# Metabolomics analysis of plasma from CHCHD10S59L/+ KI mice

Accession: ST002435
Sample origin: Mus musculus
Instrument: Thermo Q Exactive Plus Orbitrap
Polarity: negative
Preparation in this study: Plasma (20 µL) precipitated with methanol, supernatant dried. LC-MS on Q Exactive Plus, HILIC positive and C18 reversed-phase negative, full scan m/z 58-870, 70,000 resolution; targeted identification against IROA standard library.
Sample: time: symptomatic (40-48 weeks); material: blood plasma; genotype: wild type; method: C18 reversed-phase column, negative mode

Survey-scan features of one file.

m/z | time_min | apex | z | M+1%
492.061 | 10.39 | 2.5e5 | - | -
343.213 | 10.39 | 2.3e5 | - | -
239.903 | 10.39 | 2.1e5 | - | -
734.313 | 10.39 | 1.9e5 | - | -
185.118 | 10.40 | 1.1e6 | 1 | 18
283.083 | 10.40 | 6.7e5 | - | -
131.034 | 10.40 | 4.5e5 | - | -
740.066 | 10.40 | 2.3e5 | - | -
461.025 | 10.40 | 2.1e5 | - | -
393.037 | 10.40 | 2.6e5 | - | -
281.140 | 10.40 | 2.2e5 | - | -
143.034 | 10.40 | 1.9e5 | - | -
115.039 | 10.40 | 1.7e5 | - | -
370.224 | 10.41 | 4.0e5 | - | -
128.034 | 10.41 | 3.2e5 | - | -
433.293 | 10.41 | 7.6e5 | 1 | 25
259.055 | 10.41 | 5.8e5 | - | -
207.051 | 10.41 | 4.4e5 | - | -
613.156 | 10.41 | 3.7e5 | - | -
441.043 | 10.41 | 2.2e5 | - | -
246.887 | 10.41 | 2.2e5 | - | -
413.042 | 10.41 | 2.0e5 | - | -
174.085 | 10.41 | 1.8e5 | - | -
207.012 | 10.42 | 8.6e5 | - | -
373.056 | 10.42 | 5.8e5 | - | -
324.143 | 10.42 | 2.2e5 | - | -
199.007 | 10.42 | 1.9e5 | - | -
242.140 | 10.42 | 3.5e5 | - | -
428.206 | 10.42 | 2.9e5 | - | -
244.119 | 10.42 | 2.1e5 | - | -
273.135 | 10.43 | 8.2e5 | - | -
153.018 | 10.43 | 6.1e5 | - | -
519.239 | 10.43 | 1.7e5 | - | -
256.156 | 10.43 | 8.3e5 | - | -
363.019 | 10.43 | 7.3e5 | 1 | 22
242.176 | 10.43 | 5.4e5 | - | -
300.995 | 10.43 | 4.7e5 | - | -
141.091 | 10.43 | 4.2e5 | - | -
325.021 | 10.43 | 2.1e5 | - | -
375.051 | 10.43 | 1.8e5 | - | -
381.192 | 10.43 | 1.7e5 | - | -
100.932 | 10.44 | 3.2e5 | - | -
383.208 | 10.44 | 2.7e5 | - | -
482.084 | 10.44 | 2.6e5 | - | -
226.144 | 10.44 | 2.2e5 | - | -
245.140 | 10.45 | 9.6e5 | 1 | 12
200.129 | 10.45 | 9.6e5 | 1 | 12
255.122 | 10.45 | 5.9e5 | - | -
259.119 | 10.46 | 4.2e5 | 1 | 19
173.118 | 10.46 | 1.9e5 | - | -
239.048 | 10.47 | 3.5e5 | 1 | 18
323.109 | 10.47 | 2.0e5 | 1 | 24
609.317 | 10.48 | 4.4e5 | 1 | 31
211.097 | 10.48 | 3.0e5 | - | -
389.222 | 10.48 | 2.2e5 | 1 | 25
299.150 | 10.48 | 4.8e5 | 1 | 21
485.197 | 10.48 | 2.2e5 | 1 | 39
365.197 | 10.48 | 2.1e5 | - | -
385.235 | 10.49 | 3.1e5 | - | -
157.011 | 10.49 | 2.8e5 | - | -
475.205 | 10.50 | 3.0e5 | 1 | 20
253.099 | 10.50 | 2.5e5 | 1 | 28
359.256 | 10.50 | 2.1e5 | 1 | 19
313.120 | 10.51 | 1.8e5 | - | -
289.166 | 10.52 | 3.1e5 | - | -
301.039 | 10.52 | 2.0e5 | - | -
261.171 | 10.53 | 8.4e5 | 1 | 15
197.118 | 10.53 | 4.8e5 | - | -
239.129 | 10.53 | 2.5e5 | - | -
118.926 | 10.53 | 3.2e5 | - | -
211.134 | 10.53 | 2.7e5 | - | -
428.112 | 10.53 | 2.1e5 | 1 | 31
239.090 | 10.53 | 1.7e5 | - | -
411.251 | 10.54 | 3.6e5 | 1 | 28
497.197 | 10.54 | 1.8e5 | 1 | 27
214.145 | 10.54 | 3.0e5 | - | -
325.166 | 10.54 | 2.5e5 | - | -
296.148 | 10.55 | 1.1e6 | 1 | 18
266.989 | 10.55 | 2.9e5 | - | -
364.136 | 10.55 | 2.7e5 | - | -
421.188 | 10.56 | 1.1e6 | 1 | 22
179.107 | 10.56 | 6.1e5 | - | -
257.140 | 10.56 | 4.6e5 | 1 | 17
301.123 | 10.56 | 2.6e5 | - | -
214.108 | 10.56 | 2.5e5 | - | -
245.080 | 10.56 | 2.1e5 | - | -
213.113 | 10.57 | 5.0e5 | 1 | 13
680.304 | 10.58 | 2.1e5 | - | -
217.017 | 10.58 | 6.7e5 | 1 | 10
612.317 | 10.58 | 1.1e6 | - | -
128.949 | 10.58 | 6.1e5 | - | -
159.102 | 10.58 | 6.0e5 | - | -
438.232 | 10.58 | 4.0e5 | - | -
271.155 | 10.58 | 3.7e5 | - | -
100.925 | 10.58 | 3.1e5 | - | -
604.304 | 10.58 | 2.0e5 | - | -
682.320 | 10.59 | 1.1e6 | 1 | 38
273.135 | 10.59 | 4.0e5 | - | -
305.138 | 10.59 | 3.9e5 | - | -
153.018 | 10.59 | 3.5e5 | - | -
403.198 | 10.59 | 2.3e5 | - | -
366.241 | 10.59 | 2.0e5 | - | -
257.159 | 10.59 | 1.8e5 | - | -
132.981 | 10.59 | 1.7e5 | - | -
441.171 | 10.59 | 5.9e5 | 1 | 29
61.987 | 10.59 | 3.8e5 | - | -
452.924 | 10.59 | 2.8e5 | - | -
169.086 | 10.59 | 2.5e5 | - | -
217.048 | 10.59 | 2.4e5 | - | -
379.060 | 10.59 | 2.2e5 | - | -
473.303 | 10.59 | 2.2e5 | - | -
149.060 | 10.59 | 1.9e5 | - | -
134.864 | 10.59 | 1.7e5 | - | -
248.986 | 10.59 | 1.7e5 | - | -
589.390 | 10.60 | 7.4e5 | 1 | 43
100.932 | 10.60 | 2.7e5 | - | -
365.245 | 10.60 | 2.4e5 | - | -
110.975 | 10.60 | 2.2e5 | - | -
117.918 | 10.60 | 8.6e5 | - | -
134.894 | 10.60 | 4.9e5 | - | -
413.267 | 10.60 | 4.9e5 | 1 | 33
118.926 | 10.60 | 4.1e5 | - | -
141.091 | 10.60 | 2.2e5 | - | -
245.013 | 10.61 | 3.1e5 | - | -
415.282 | 10.61 | 2.1e5 | - | -
520.911 | 10.61 | 2.1e5 | - | -
514.894 | 10.61 | 2.0e5 | - | -
549.368 | 10.61 | 1.8e5 | - | -
114.933 | 10.61 | 7.4e5 | - | -
384.936 | 10.61 | 4.6e5 | - | -
750.308 | 10.61 | 3.2e5 | - | -
185.081 | 10.61 | 2.7e5 | - | -
503.214 | 10.61 | 2.4e5 | - | -
259.119 | 10.61 | 2.3e5 | - | -
257.176 | 10.61 | 2.2e5 | - | -
328.904 | 10.61 | 2.0e5 | - | -
317.161 | 10.61 | 1.7e5 | - | -
126.904 | 10.61 | 1.7e5 | - | -
225.113 | 10.62 | 2.8e5 | - | -
453.192 | 10.62 | 2.6e5 | - | -
636.317 | 10.62 | 2.5e5 | - | -
313.166 | 10.62 | 2.1e5 | - | -
326.234 | 10.62 | 2.9e5 | - | -
378.919 | 10.62 | 7.9e5 | - | -
102.956 | 10.62 | 6.4e5 | - | -
208.061 | 10.62 | 5.7e5 | - | -
388.235 | 10.62 | 3.7e5 | - | -
407.218 | 10.62 | 3.2e5 | 1 | 18
164.071 | 10.62 | 3.0e5 | - | -
100.925 | 10.62 | 3.0e5 | - | -
132.867 | 10.62 | 2.5e5 | - | -
136.891 | 10.62 | 2.1e5 | - | -
119.034 | 10.63 | 4.5e5 | - | -
239.078 | 10.63 | 2.1e5 | - | -
610.301 | 10.63 | 3.2e5 | 1 | 32
199.134 | 10.63 | 2.8e5 | - | -
613.320 | 10.64 | 3.5e5 | - | -
299.150 | 10.64 | 2.9e5 | - | -
164.927 | 10.65 | 5.3e5 | - | -
200.129 | 10.65 | 6.5e5 | 1 | 12
375.259 | 10.66 | 9.7e5 | 1 | 18
372.902 | 10.66 | 1.7e5 | - | -
259.155 | 10.66 | 2.0e5 | - | -
537.221 | 10.67 | 2.2e5 | - | -
342.229 | 10.67 | 1.8e5 | - | -
309.133 | 10.68 | 6.7e5 | 1 | 17
346.235 | 10.68 | 6.3e5 | 1 | 19
100.932 | 10.68 | 3.0e5 | - | -
377.120 | 10.68 | 1.7e5 | - | -
225.113 | 10.69 | 1.7e5 | - | -
538.351 | 10.69 | 2.4e5 | 1 | 44
144.074 | 10.69 | 2.2e5 | - | -
387.240 | 10.70 | 2.2e5 | - | -
305.062 | 10.70 | 2.9e5 | - | -
225.074 | 10.71 | 6.3e5 | 1 | 12
141.091 | 10.71 | 1.9e5 | - | -
211.059 | 10.71 | 6.2e5 | - | -
364.227 | 10.71 | 2.2e5 | 1 | 40
169.992 | 10.71 | 9.2e5 | - | -
199.097 | 10.72 | 1.7e5 | - | -
241.145 | 10.73 | 6.7e5 | - | -
241.106 | 10.73 | 3.5e5 | - | -
185.118 | 10.73 | 2.7e5 | - | -
448.949 | 10.73 | 4.4e5 | - | -
118.926 | 10.73 | 3.4e5 | - | -
280.967 | 10.73 | 3.4e5 | - | -
90.932 | 10.73 | 2.5e5 | - | -
348.955 | 10.73 | 2.3e5 | - | -
278.107 | 10.73 | 1.7e5 | - | -
207.102 | 10.74 | 1.7e5 | - | -
253.145 | 10.75 | 8.9e5 | 1 | 14
305.138 | 10.75 | 2.7e5 | - | -
285.171 | 10.75 | 3.2e5 | 1 | 26
337.038 | 10.75 | 2.8e5 | - | -
321.132 | 10.75 | 1.9e5 | - | -
118.926 | 10.76 | 3.1e5 | - | -
209.118 | 10.76 | 1.9e5 | - | -
299.082 | 10.76 | 8.7e5 | 1 | 13
373.086 | 10.76 | 7.7e5 | 1 | 15
197.118 | 10.76 | 7.4e5 | - | -
393.229 | 10.76 | 2.6e5 | - | -
475.230 | 10.76 | 2.0e5 | - | -
367.069 | 10.77 | 5.3e5 | 1 | 15
441.074 | 10.77 | 2.7e5 | - | -
453.248 | 10.77 | 2.0e5 | 1 | 30
271.156 | 10.77 | 3.8e5 | 1 | 21
370.224 | 10.77 | 2.4e5 | - | -
326.234 | 10.77 | 2.3e5 | - | -
528.366 | 10.77 | 1.7e5 | - | -
435.057 | 10.78 | 2.6e5 | - | -
310.203 | 10.78 | 5.1e5 | - | -
292.087 | 10.78 | 1.7e5 | - | -
301.156 | 10.79 | 2.2e5 | - | -
311.177 | 10.79 | 4.2e5 | 1 | 27
362.173 | 10.79 | 3.1e5 | - | -
397.199 | 10.79 | 1.9e5 | - | -
221.082 | 10.80 | 3.2e5 | - | -
118.926 | 10.80 | 3.5e5 | - | -
245.140 | 10.80 | 2.6e5 | - | -
343.026 | 10.81 | 3.5e5 | - | -
446.907 | 10.81 | 3.3e5 | - | -
287.151 | 10.82 | 7.6e5 | 1 | 16
371.256 | 10.82 | 6.3e5 | 1 | 19
377.071 | 10.82 | 5.7e5 | 1 | 19
153.018 | 10.82 | 2.0e5 | - | -
343.159 | 10.82 | 1.7e5 | - | -
190.948 | 10.83 | 2.6e5 | - | -
313.166 | 10.83 | 4.9e5 | 1 | 23
309.133 | 10.83 | 2.1e5 | - | -
214.087 | 10.84 | 3.5e5 | - | -
323.050 | 10.84 | 3.2e5 | 1 | 15
361.203 | 10.84 | 4.4e5 | - | -
188.951 | 10.84 | 3.3e5 | - | -
256.939 | 10.84 | 2.1e5 | - | -
144.961 | 10.84 | 1.7e5 | - | -
457.020 | 10.84 | 3.2e5 | 1 | 22
494.217 | 10.84 | 2.1e5 | 1 | 26
323.040 | 10.85 | 6.7e5 | 1 | 19
256.192 | 10.85 | 5.4e5 | 1 | 20
385.224 | 10.85 | 4.1e5 | 1 | 25
299.149 | 10.86 | 1.7e5 | - | -
285.182 | 10.87 | 3.7e5 | 1 | 17
417.214 | 10.87 | 2.1e5 | - | -
267.122 | 10.87 | 3.1e5 | - | -
333.136 | 10.88 | 6.9e5 | - | -
331.177 | 10.88 | 1.8e5 | - | -
118.926 | 10.88 | 3.5e5 | - | -
121.064 | 10.89 | 6.3e5 | - | -
146.960 | 10.89 | 5.6e5 | - | -
180.102 | 10.89 | 4.6e5 | - | -
259.155 | 10.89 | 2.1e5 | - | -
209.118 | 10.89 | 1.9e5 | - | -
173.926 | 10.90 | 3.4e5 | - | -
303.182 | 10.90 | 1.7e5 | - | -
201.149 | 10.91 | 8.6e5 | 1 | 16
449.277 | 10.91 | 1.9e5 | - | -
249.111 | 10.92 | 6.1e5 | - | -
193.087 | 10.92 | 4.9e5 | - | -
469.202 | 10.92 | 3.6e5 | - | -
79.956 | 10.92 | 2.7e5 | - | -
255.124 | 10.92 | 2.3e5 | - | -
349.003 | 10.92 | 5.5e5 | - | -
183.138 | 10.92 | 3.5e5 | - | -
540.366 | 10.92 | 4.9e5 | 1 | 35
539.281 | 10.92 | 4.3e5 | 1 | 33
313.120 | 10.92 | 3.4e5 | - | -
626.312 | 10.92 | 2.5e5 | - | -
515.086 | 10.92 | 2.2e5 | - | -
317.099 | 10.92 | 1.8e5 | - | -
333.105 | 10.93 | 8.6e5 | 1 | 18
447.098 | 10.93 | 5.7e5 | - | -
373.094 | 10.94 | 5.3e5 | - | -
577.248 | 10.94 | 3.5e5 | 1 | 27
319.153 | 10.94 | 3.1e5 | - | -
441.081 | 10.94 | 1.9e5 | - | -
327.088 | 10.94 | 1.9e5 | - | -
487.278 | 10.94 | 4.2e5 | 1 | 26
395.075 | 10.94 | 4.2e5 | - | -
463.063 | 10.94 | 2.8e5 | - | -
383.054 | 10.94 | 2.2e5 | - | -
213.113 | 10.95 | 8.0e5 | - | -
508.301 | 10.95 | 7.2e5 | 1 | 30
177.973 | 10.95 | 4.2e5 | - | -
177.092 | 10.95 | 4.2e5 | - | -
241.108 | 10.95 | 3.3e5 | - | -
225.150 | 10.95 | 3.0e5 | - | -
267.133 | 10.95 | 2.3e5 | - | -
122.068 | 10.95 | 1.9e5 | - | -
228.160 | 10.95 | 4.4e5 | - | -
101.023 | 10.95 | 3.2e5 | - | -
278.153 | 10.95 | 2.6e5 | - | -
118.926 | 10.95 | 2.6e5 | - | -
301.094 | 10.95 | 2.1e5 | - | -
300.135 | 10.96 | 4.9e5 | - | -
507.342 | 10.96 | 3.6e5 | 1 | 36
195.102 | 10.96 | 3.5e5 | - | -
576.289 | 10.96 | 3.3e5 | 1 | 34
696.391 | 10.96 | 2.5e5 | 1 | 59
441.298 | 10.96 | 2.3e5 | - | -
264.158 | 10.96 | 8.9e5 | - | -
342.102 | 10.96 | 6.8e5 | - | -
372.135 | 10.96 | 6.3e5 | 1 | 18
446.139 | 10.96 | 5.3e5 | 1 | 20
372.063 | 10.96 | 3.8e5 | - | -
440.122 | 10.96 | 3.7e5 | - | -
326.129 | 10.96 | 3.3e5 | - | -
380.114 | 10.96 | 3.3e5 | - | -
308.124 | 10.96 | 2.5e5 | - | -
371.104 | 10.96 | 2.4e5 | - | -
535.135 | 10.96 | 2.2e5 | - | -
584.302 | 10.96 | 2.0e5 | - | -
514.127 | 10.96 | 1.9e5 | - | -
221.127 | 10.96 | 1.8e5 | - | -
425.035 | 10.96 | 5.1e5 | - | -
229.018 | 10.96 | 4.9e5 | - | -
498.356 | 10.96 | 3.9e5 | - | -
266.011 | 10.96 | 2.9e5 | - | -
597.322 | 10.96 | 2.3e5 | - | -
401.093 | 10.96 | 1.9e5 | - | -
387.099 | 10.96 | 1.8e5 | - | -
508.110 | 10.96 | 1.7e5 | - | -
226.145 | 10.97 | 1.9e5 | - | -
466.189 | 10.97 | 4.6e5 | 1 | 31
309.133 | 10.97 | 2.5e5 | - | -
534.176 | 10.97 | 1.9e5 | - | -
287.151 | 10.98 | 9.7e5 | 1 | 18
79.956 | 10.98 | 4.6e5 | - | -
379.155 | 10.98 | 2.5e5 | - | -
466.956 | 10.98 | 2.1e5 | - | -
202.022 | 10.99 | 6.2e5 | - | -
270.014 | 10.99 | 4.9e5 | 1 | 20
267.144 | 10.99 | 4.4e5 | 1 | 16
271.007 | 10.99 | 2.1e5 | - | -
330.981 | 10.99 | 6.1e5 | 1 | 19
398.969 | 10.99 | 3.8e5 | - | -
258.982 | 10.99 | 2.8e5 | - | -
79.956 | 11.00 | 4.2e5 | - | -
340.941 | 11.00 | 2.2e5 | - | -
207.102 | 11.00 | 1.8e5 | - | -
336.998 | 11.00 | 9.3e5 | - | -
472.973 | 11.00 | 2.3e5 | - | -
146.960 | 11.00 | 5.8e5 | - | -
437.217 | 11.01 | 2.4e5 | - | -
404.986 | 11.01 | 4.8e5 | 1 | 15
250.076 | 11.01 | 3.9e5 | - | -
635.304 | 11.01 | 1.7e5 | - | -
118.926 | 11.02 | 2.9e5 | - | -
191.107 | 11.02 | 2.6e5 | - | -
257.176 | 11.02 | 2.2e5 | - | -
353.198 | 11.02 | 2.1e5 | - | -
309.171 | 11.02 | 1.7e5 | - | -
212.137 | 11.02 | 1.9e5 | - | -
273.135 | 11.02 | 1.9e5 | - | -
209.154 | 11.03 | 4.8e5 | - | -
294.102 | 11.03 | 2.6e5 | - | -
385.272 | 11.03 | 2.1e5 | - | -
634.301 | 11.03 | 4.7e5 | - | -
365.197 | 11.03 | 2.6e5 | - | -
321.133 | 11.03 | 2.4e5 | - | -
236.096 | 11.03 | 1.9e5 | - | -
323.148 | 11.04 | 6.5e5 | 1 | 16
146.960 | 11.04 | 4.9e5 | - | -
638.332 | 11.04 | 3.0e5 | - | -
118.926 | 11.04 | 2.9e5 | - | -
278.107 | 11.04 | 1.7e5 | - | -
367.213 | 11.04 | 3.5e5 | - | -
251.127 | 11.04 | 2.3e5 | - | -
640.349 | 11.04 | 1.8e5 | 1 | 50
272.187 | 11.04 | 8.9e5 | 1 | 14
304.213 | 11.04 | 8.5e5 | 1 | 15
290.198 | 11.04 | 2.2e5 | - | -
136.112 | 11.05 | 4.8e5 | - | -
182.118 | 11.05 | 4.8e5 | - | -
250.106 | 11.05 | 3.2e5 | 1 | 18
262.145 | 11.05 | 3.1e5 | - | -
122.096 | 11.05 | 2.2e5 | - | -
391.136 | 11.05 | 1.8e5 | - | -
628.348 | 11.05 | 5.2e5 | - | -
209.118 | 11.05 | 2.5e5 | - | -
318.094 | 11.05 | 2.2e5 | - | -
282.044 | 11.05 | 1.8e5 | - | -
395.256 | 11.06 | 5.7e5 | - | -
323.187 | 11.06 | 4.8e5 | 1 | 24
146.960 | 11.07 | 5.3e5 | - | -
369.229 | 11.08 | 8.2e5 | - | -
594.306 | 11.08 | 2.8e5 | - | -
261.026 | 11.08 | 2.0e5 | - | -
269.140 | 11.08 | 1.8e5 | - | -
299.187 | 11.08 | 2.4e5 | 1 | 21
629.351 | 11.08 | 1.8e5 | - | -
210.150 | 11.08 | 3.3e5 | - | -
399.203 | 11.09 | 6.9e5 | 1 | 20
146.960 | 11.09 | 5.7e5 | - | -
118.926 | 11.09 | 3.1e5 | - | -
367.225 | 11.09 | 9.3e5 | 1 | 21
612.317 | 11.09 | 8.3e5 | 1 | 33
431.229 | 11.09 | 5.1e5 | 1 | 23
325.222 | 11.10 | 4.3e5 | 1 | 15
357.204 | 11.10 | 2.0e5 | - | -
392.206 | 11.10 | 3.1e5 | - | -
